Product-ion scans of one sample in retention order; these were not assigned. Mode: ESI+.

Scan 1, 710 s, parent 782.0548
782.054 | 999
780.542 | 87
780.213 | 140
779.875 | 218
779.539 | 160
778.526 | 19
607.396 | 14
365.112 | 14
310.292 | 14
309.288 | 32
185.081 | 14
184.077 | 58
124.089 | 106
117.068 | 14

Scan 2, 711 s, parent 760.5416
760.542 | 999
758.862 | 24
758.507 | 41
758.051 | 26
309.283 | 25
233.179 | 22
184.075 | 25
173.995 | 27
101.073 | 363

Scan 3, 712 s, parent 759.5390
759.537 | 999
738.519 | 11
365.110 | 11
309.283 | 29
173.992 | 12
101.074 | 57

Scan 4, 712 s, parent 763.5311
761.543 | 244
761.045 | 570
760.542 | 999
760.040 | 965
759.855 | 44
759.539 | 154
101.074 | 279

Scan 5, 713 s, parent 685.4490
685.449 | 999
682.719 | 17
682.463 | 30
682.205 | 26
681.970 | 15
563.382 | 11
554.389 | 10
438.298 | 10
409.277 | 9
365.113 | 11
117.093 | 11

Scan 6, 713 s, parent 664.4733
664.477 | 999
662.455 | 38
661.446 | 29
608.400 | 34
607.411 | 58
552.338 | 34
551.341 | 116
496.281 | 38
495.276 | 134
439.215 | 29
365.112 | 31
311.300 | 156
309.287 | 35
157.129 | 30

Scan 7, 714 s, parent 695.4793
695.476 | 999
693.474 | 262
692.714 | 115
692.470 | 115
554.376 | 107
365.112 | 115
311.301 | 148

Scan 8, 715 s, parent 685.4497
685.449 | 999
683.445 | 15
682.471 | 23
682.143 | 31
681.961 | 19
681.814 | 12
677.484 | 10
616.503 | 11
615.599 | 11
467.314 | 15
389.260 | 11

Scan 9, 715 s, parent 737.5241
737.524 | 999
735.850 | 180
735.648 | 15
735.511 | 126
735.185 | 31
734.845 | 32
637.488 | 15
599.521 | 20
309.286 | 27

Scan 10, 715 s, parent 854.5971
854.599 | 999
852.923 | 21
852.581 | 56
852.249 | 36
851.607 | 19
828.915 | 18
309.289 | 36

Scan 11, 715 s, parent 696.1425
696.146 | 999
694.492 | 69
693.471 | 76
692.967 | 147
692.718 | 79
681.468 | 84
681.148 | 69
365.117 | 72
311.295 | 79
115.080 | 70

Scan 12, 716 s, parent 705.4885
705.490 | 999
703.502 | 252
703.011 | 235
702.503 | 373
701.817 | 105
687.478 | 58
687.142 | 63
663.467 | 45

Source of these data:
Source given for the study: food metagenome
MS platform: maXis
Preparation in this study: Standard global foodomics ethanol extraction; C18 reversed-phase UHPLC; Bruker maXis Impact QTOF, positive polarity LC-MS/MS.
This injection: material: strawberry protein shake; beverage category: complex; method: C18 RP-UHPLC, positive mode, Bruker maXis Impact; extract: ethanol extraction
Dataset: GFOP beverage
Tags: food, beverage
